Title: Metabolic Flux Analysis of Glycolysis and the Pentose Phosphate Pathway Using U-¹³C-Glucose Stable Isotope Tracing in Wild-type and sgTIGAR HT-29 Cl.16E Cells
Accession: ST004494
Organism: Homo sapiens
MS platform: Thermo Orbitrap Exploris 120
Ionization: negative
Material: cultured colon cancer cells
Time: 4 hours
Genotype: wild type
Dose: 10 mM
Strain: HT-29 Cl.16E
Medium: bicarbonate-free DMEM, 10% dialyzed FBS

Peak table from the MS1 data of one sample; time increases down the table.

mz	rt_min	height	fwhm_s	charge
174.9883	5.36	2.2e5	2	-
249.9846	5.36	2.1e5	2	-
335.0685	5.36	2.1e5	1	-
442.0732	5.36	2.0e5	2	-
188.0021	5.36	1.9e5	2	-
357.0504	5.36	1.8e5	1	-
379.0321	5.36	1.8e5	1	-
607.0538	5.36	1.7e5	4	-
117.0104	5.37	1.8e6	1	-
203.0866	5.37	1.6e6	4	-
337.0630	5.37	1.4e6	2	1
342.0796	5.37	6.5e5	2	-
377.0255	5.37	2.4e5	2	-
286.0867	5.37	1.9e5	2	-
168.9702	5.37	1.9e5	2	-
71.0138	5.37	1.4e6	1	-
119.0170	5.37	4.8e5	1	-
223.0838	5.37	4.7e5	2	-
92.0345	5.37	2.8e5	4	-
332.0832	5.37	2.2e5	3	-
363.0097	5.37	2.0e5	1	-
240.0989	5.37	1.9e5	3	-
189.0041	5.37	1.7e5	4	-
305.0788	5.37	1.2e6	2	-
304.0754	5.37	1.1e6	2	-
195.0331	5.37	9.2e5	1	-
325.0539	5.37	6.4e5	2	-
306.0821	5.37	5.9e5	2	-
345.0292	5.37	4.4e5	2	-
204.0513	5.37	4.2e5	2	-
307.0855	5.37	3.3e5	2	-
308.0887	5.37	2.7e5	2	-
239.0773	5.37	2.6e5	2	-
207.0614	5.37	2.1e5	2	-
514.0643	5.37	1.7e5	2	-
323.0473	5.38	8.1e5	1	1
196.0365	5.38	7.9e5	2	-
72.0172	5.38	6.1e5	2	-
347.0358	5.38	5.7e5	1	-
404.5589	5.38	5.3e5	4	-
327.0608	5.38	3.8e5	2	-
326.0573	5.38	3.8e5	2	-
348.0392	5.38	3.5e5	1	-
218.0670	5.38	2.8e5	3	-
349.0426	5.38	2.5e5	2	-
503.0587	5.38	2.2e5	1	-
502.0552	5.38	1.8e5	2	-
133.0143	5.38	1.2e6	4	-
116.0265	5.38	8.9e5	2	-
221.0771	5.38	8.5e5	2	-
119.0171	5.38	8.1e5	1	-
73.0206	5.38	6.9e5	3	-
117.0298	5.38	6.4e5	3	-
72.0091	5.38	3.5e5	2	-
74.0239	5.38	3.4e5	3	-
428.0574	5.38	3.0e5	1	-
120.0316	5.38	2.3e5	22	-
372.9634	5.38	1.8e5	2	-
173.0091	5.39	1.4e6	2	-
292.0666	5.39	1.1e6	2	-
313.0451	5.39	5.0e5	2	-
294.0733	5.39	3.2e5	2	-
810.1252	5.39	2.8e5	3	-
154.9987	5.39	2.1e5	2	-
293.0699	5.39	8.4e5	2	-
312.0417	5.39	7.2e5	2	-
489.0430	5.39	3.0e5	2	-
144.9792	5.39	2.8e5	2	-
486.0330	5.39	2.7e5	2	1
348.9942	5.39	2.3e5	2	-
336.0304	5.39	2.2e5	2	-
667.0475	5.39	1.7e5	2	-
309.0316	5.40	1.1e6	2	1
195.0331	5.40	9.8e5	2	-
331.0136	5.40	9.6e5	2	1
311.0384	5.40	8.9e5	2	-
333.0204	5.40	8.8e5	2	-
112.0121	5.40	7.4e5	5	-
334.0237	5.40	6.6e5	3	-
192.0231	5.40	4.7e5	5	-
488.0398	5.40	3.9e5	2	-
284.0541	5.40	3.6e5	2	-
231.9555	5.40	3.2e5	3	-
84.9387	5.40	3.1e5	3	-
346.9875	5.40	2.8e5	2	-
99.9258	5.40	2.8e5	6	-
490.0463	5.40	2.4e5	2	-
491.0497	5.40	2.1e5	2	-
248.9689	5.40	1.7e5	2	-
265.0331	5.40	1.1e6	3	-
115.9207	5.40	8.6e5	3	-
125.9653	5.40	5.8e5	3	-
143.9758	5.40	5.5e5	2	-
335.0271	5.40	4.9e5	2	-
126.9687	5.40	3.7e5	2	-
314.0485	5.40	3.4e5	2	-
127.9720	5.40	2.5e5	2	-
233.9622	5.40	1.7e5	1	-
194.9058	5.41	6.4e5	1	-
112.0517	5.41	5.2e5	8	-
154.0122	5.41	3.5e5	4	1
307.1147	5.41	1.2e6	3	1
133.0143	5.42	1.3e6	3	1
272.0541	5.42	2.5e5	2	-
236.0153	5.42	4.6e5	5	1
233.0690	5.42	2.7e5	2	-
238.0220	5.42	2.1e5	5	-
217.0078	5.42	8.2e5	2	1
134.8947	5.42	5.6e5	3	-
323.0287	5.42	3.9e5	3	1
280.1038	5.42	3.7e5	3	1
219.0146	5.42	3.6e5	2	-
328.0455	5.42	3.1e5	3	1
220.0179	5.42	2.7e5	2	-
647.2547	5.43	4.9e5	3	-
357.1038	5.43	4.0e5	4	1
89.0438	5.43	6.1e5	1	-
632.2044	5.43	3.6e5	3	1
78.9591	5.44	2.9e5	4	-
310.0770	5.45	4.2e5	2	1
168.9894	5.45	2.8e5	2	-
154.0622	5.45	4.4e5	3	-
143.9915	5.46	3.3e5	2	-
243.0623	5.47	3.0e5	2	1
257.0780	5.47	2.1e5	2	1
199.0555	5.47	3.7e5	3	1
284.0332	5.47	1.8e5	3	-
134.0472	5.48	2.4e5	7	-
134.8947	5.49	3.8e5	2	-
334.1257	5.50	7.6e5	3	1
188.0564	5.51	2.0e5	2	-
201.0255	5.51	1.5e6	11	-
116.9286	5.51	8.2e5	10	-
112.0517	5.51	4.2e5	4	-
305.0231	5.51	3.5e5	8	-
387.0262	5.51	2.7e5	7	-
134.8947	5.52	3.4e5	2	-
283.0286	5.52	1.7e5	8	-
194.9059	5.53	1.3e6	10	-
168.9894	5.53	2.7e5	5	-
223.0200	5.53	2.4e5	7	-
143.9915	5.53	5.5e5	5	-
117.0194	5.54	1.5e6	1	-
174.0408	5.54	1.1e6	2	1
75.0362	5.54	5.3e5	1	-
134.0370	5.54	1.7e5	3	-
272.8832	5.55	1.8e5	9	-
74.0329	5.55	8.0e5	1	-
78.9590	5.55	3.0e5	4	-
203.0231	5.55	2.4e5	10	-
195.9058	5.55	2.0e5	10	-
101.0155	5.56	2.2e5	1	-
99.0088	5.56	8.2e5	1	-
221.0044	5.56	2.0e5	2	-
120.0294	5.56	1.5e6	2	-
75.0362	5.56	1.3e6	1	-
74.0329	5.56	1.1e6	1	-
76.0396	5.56	6.6e5	2	-
174.0165	5.56	3.1e5	2	-
239.1150	5.56	2.4e5	3	-
121.0328	5.57	8.2e5	2	-
203.0230	5.57	2.5e5	3	-
258.0385	5.58	1.1e6	2	1
343.0911	5.58	7.4e5	1	-
134.8947	5.58	6.9e5	8	-
171.0064	5.58	5.7e5	2	-
243.0276	5.58	2.6e5	1	-
74.0247	5.58	1.8e5	3	-
130.0874	5.58	3.5e5	9	-
136.8917	5.58	3.1e5	5	-
273.9418	5.58	2.8e5	1	-
352.0565	5.58	2.5e5	2	-
507.0907	5.58	2.2e5	2	-
657.0597	5.58	1.9e5	3	-
633.5743	5.58	1.8e5	2	-
639.0929	5.59	9.6e5	3	-
305.5436	5.59	4.2e5	2	2
638.5910	5.59	3.6e5	2	1
663.0817	5.59	2.9e5	3	-
631.0659	5.59	2.7e5	2	-
158.9391	5.59	2.6e5	3	-
101.0608	5.59	2.0e5	3	-
656.0579	5.59	2.0e5	3	2
646.5742	5.59	1.8e5	2	2
174.9884	5.59	1.8e5	2	-
661.0751	5.59	1.7e5	3	-
610.0876	5.59	1.7e6	2	-
306.5469	5.59	9.7e5	2	-
111.0200	5.59	8.8e5	2	1
112.0517	5.59	5.9e5	5	-
714.0258	5.59	5.2e5	1	-
494.0471	5.59	5.0e5	2	-
684.0519	5.59	4.7e5	1	1
644.0297	5.59	3.7e5	2	-
692.0785	5.59	3.4e5	2	-
305.0418	5.59	3.4e5	2	-
308.0519	5.59	3.4e5	2	2
719.0423	5.59	3.3e5	1	-
711.0158	5.59	3.2e5	1	-
502.0738	5.59	3.2e5	2	-
168.9893	5.59	3.0e5	7	-
712.0194	5.59	2.5e5	1	1
563.0683	5.59	1.9e5	2	-
168.9812	5.59	1.9e5	2	-
153.5263	5.59	1.8e5	1	-
310.0585	5.59	1.8e5	2	-
618.1285	5.59	1.7e5	2	-
203.0866	5.60	1.4e6	2	-
302.5335	5.60	8.4e5	2	2
201.0710	5.60	8.2e5	2	1
309.0554	5.60	8.1e5	2	2
632.0698	5.60	6.1e5	2	-
634.5778	5.60	5.6e5	2	1
705.9993	5.60	5.1e5	2	-
652.0576	5.60	3.6e5	2	-
697.0949	5.60	3.0e5	1	-
690.0719	5.60	2.7e5	1	-
571.0957	5.60	2.3e5	2	-
689.0679	5.60	2.3e5	2	-
323.0286	5.60	1.8e5	2	-
576.1120	5.60	1.8e5	2	-
634.0763	5.60	1.8e6	3	1
633.0729	5.60	1.3e6	3	-
640.0965	5.60	5.5e5	2	-
89.0244	5.60	5.1e5	51	-
645.5692	5.60	2.9e5	2	2
643.0609	5.60	2.6e5	2	2
673.0816	5.60	1.9e5	1	-
716.0803	5.60	1.9e5	2	-
723.1032	5.60	1.9e5	3	1
631.5671	5.60	1.8e5	2	-
649.5824	5.60	1.8e5	3	2
256.2363	5.60	1.8e5	2	-
271.9261	5.60	1.1e6	1	1
96.9696	5.60	9.6e5	2	-
78.9590	5.60	5.7e5	4	-
658.0645	5.60	4.7e5	3	-
196.8949	5.60	3.7e5	2	-
637.5880	5.60	3.4e5	2	-
650.0369	5.60	3.3e5	3	-
710.0607	5.60	3.1e5	3	-
718.0873	5.60	2.9e5	3	-
172.0008	5.60	2.3e5	2	-
102.0278	5.60	2.3e5	2	-
654.0522	5.60	2.1e5	2	1
282.0385	5.60	1.8e5	4	-
630.5643	5.60	1.8e5	2	-
231.0623	5.61	1.0e6	1	-
217.0030	5.61	5.1e5	18	-
101.0244	5.61	4.6e5	2	-
732.0405	5.61	3.5e5	3	-
112.0121	5.61	3.5e5	1	-
196.0365	5.61	3.3e5	1	-
113.0155	5.61	3.3e5	3	-
167.0462	5.61	2.6e5	1	-
745.0850	5.61	2.4e5	3	-
194.0298	5.61	2.3e5	2	-
102.0561	5.61	2.2e5	9	-
738.0611	5.61	2.0e5	3	-
290.0652	5.61	1.9e5	5	-
201.0255	5.61	1.8e6	8	1
145.0143	5.61	2.8e5	2	-
740.0678	5.61	2.5e5	4	-
759.1793	5.61	2.3e5	3	-
306.0692	5.62	2.5e5	2	1
195.9058	5.62	2.1e5	5	-
154.0622	5.62	2.1e5	5	-
300.0490	5.63	5.3e5	3	-
308.0759	5.63	4.6e5	3	-
379.0860	5.63	2.7e5	3	2
318.0611	5.64	6.7e5	2	1
305.0231	5.64	2.9e5	4	-
116.9725	5.64	2.3e5	4	-
313.0443	5.64	1.9e5	2	1
146.9660	5.65	1.8e6	4	-
194.9059	5.65	1.3e6	5	-
143.9915	5.65	5.3e5	4	-
223.0200	5.65	2.2e5	4	1
387.0262	5.65	2.2e5	4	-
78.9590	5.65	6.7e5	2	-
149.0366	5.66	6.5e5	1	-
131.0261	5.66	6.1e5	1	-
354.0312	5.66	2.3e5	2	1
168.0431	5.67	8.2e5	2	1
151.0433	5.67	3.0e5	2	-
250.0462	5.67	2.3e5	2	-
129.0194	5.67	1.6e6	2	1
150.0400	5.67	2.5e5	2	-
203.0230	5.67	2.2e5	2	-
133.0327	5.67	1.9e5	2	-
415.0623	5.68	3.4e5	1	-
282.9578	5.68	3.2e5	4	-
364.9607	5.68	1.8e5	4	-
193.0264	5.69	1.8e6	1	-
336.0693	5.69	1.6e6	2	1
133.0143	5.69	1.3e6	3	1
112.0122	5.69	4.6e5	2	-
572.9772	5.69	2.9e5	1	-
160.0251	5.69	2.8e5	1	-
85.0295	5.69	2.4e5	2	-
453.0181	5.69	8.2e5	1	-
576.8050	5.69	3.9e5	1	-
168.9812	5.69	3.5e5	1	-
192.0231	5.69	2.7e5	3	-
670.9541	5.69	2.5e5	1	-
426.0127	5.70	1.7e6	1	1
431.0292	5.70	9.2e5	1	-
202.9689	5.70	9.1e5	1	-
275.0448	5.70	5.4e5	2	-
550.9953	5.70	3.2e5	1	-
74.0248	5.70	2.1e5	8	-
280.0616	5.70	5.4e5	1	-
393.1086	5.70	4.5e5	2	1
178.9222	5.70	2.8e5	1	-
345.0088	5.70	1.4e6	6	-
330.8794	5.70	4.7e5	5	-
804.2177	5.70	4.0e5	2	1
232.9024	5.70	3.8e5	5	-
316.8690	5.71	1.7e6	4	-
202.9323	5.71	5.4e5	4	-
260.9391	5.71	5.2e5	4	-
397.8897	5.71	4.8e5	4	-
610.7995	5.71	4.5e5	4	-
338.9888	5.71	4.2e5	2	-
706.8124	5.71	3.2e5	3	-
804.7894	5.71	2.9e5	4	-
428.8561	5.71	2.5e5	4	-
160.9297	5.71	2.5e5	3	-
618.7855	5.71	2.4e5	3	-
872.6980	5.71	1.7e5	4	-
412.8822	5.71	1.6e6	5	-
488.8772	5.71	1.0e6	3	-
254.9133	5.71	1.0e6	3	-
412.8697	5.71	1.0e6	5	-
296.8948	5.71	9.4e5	4	-
174.9469	5.71	8.0e5	4	-
201.0710	5.71	6.8e5	5	-
298.8583	5.71	4.1e5	3	-
676.7453	5.71	3.7e5	4	-
434.8518	5.71	3.7e5	7	-
521.9833	5.71	3.2e5	3	-
632.7817	5.71	2.3e5	4	-
481.9770	5.71	2.2e5	2	-
258.9264	5.71	2.2e5	6	-
420.8681	5.71	2.2e5	4	-
88.9880	5.71	1.9e5	4	-
452.8019	5.71	1.7e5	2	-
398.8861	5.72	1.8e6	4	-
556.7866	5.72	3.5e5	4	-
654.7636	5.72	3.1e5	5	-
684.8305	5.72	2.7e5	2	-
237.9023	5.72	2.6e5	3	-
458.8098	5.72	2.1e5	2	-
732.7220	5.72	1.8e5	3	-
279.9492	5.72	1.8e5	4	-
782.8074	5.72	1.7e5	1	-
203.0866	5.72	1.5e6	3	-
586.8543	5.72	5.0e5	3	-
554.7787	5.72	3.1e5	3	-
826.7713	5.72	2.6e5	4	-
474.8126	5.72	2.3e5	4	-
300.9092	5.72	2.3e5	4	-
641.0904	5.72	2.2e5	23	-
416.8502	5.73	6.2e5	3	-
416.8427	5.73	6.2e5	4	-
534.8048	5.73	4.5e5	4	-
178.9727	5.73	3.0e5	7	-
518.8448	5.73	2.4e5	4	-
356.8615	5.73	2.0e5	3	-
413.8704	5.73	1.9e5	4	-
510.8590	5.73	5.2e5	4	-
608.8359	5.73	2.8e5	3	-
306.0766	5.73	2.7e5	4	-
532.8285	5.73	2.5e5	7	-
276.8612	5.73	1.9e5	2	-
434.8641	5.74	1.8e6	7	-
318.9198	5.74	3.1e5	4	-
513.8223	5.74	2.0e5	4	-
752.7406	5.74	1.8e5	3	-
750.7774	5.74	4.6e5	5	-
728.7954	5.74	4.3e5	4	-
352.8612	5.74	2.5e5	7	-
197.8950	5.74	1.9e6	4	-
234.0287	5.74	5.9e5	2	-
195.0331	5.74	4.2e5	6	-
179.8844	5.74	3.2e5	4	-
848.7545	5.74	3.1e5	3	-
532.8410	5.75	1.1e6	7	-
630.8182	5.75	7.3e5	6	-
178.9602	5.75	3.1e5	5	-
540.0538	5.75	4.2e5	2	-
265.1479	5.75	3.8e5	5	-
74.0247	5.75	2.0e5	1	-
228.0626	5.75	1.8e5	2	-
191.0197	5.76	1.7e6	3	-
193.0264	5.76	1.0e6	2	-
194.9004	5.76	9.0e5	6	-
188.9533	5.76	2.0e5	5	-
198.8932	5.76	5.1e5	7	-
302.0518	5.76	1.8e5	3	-
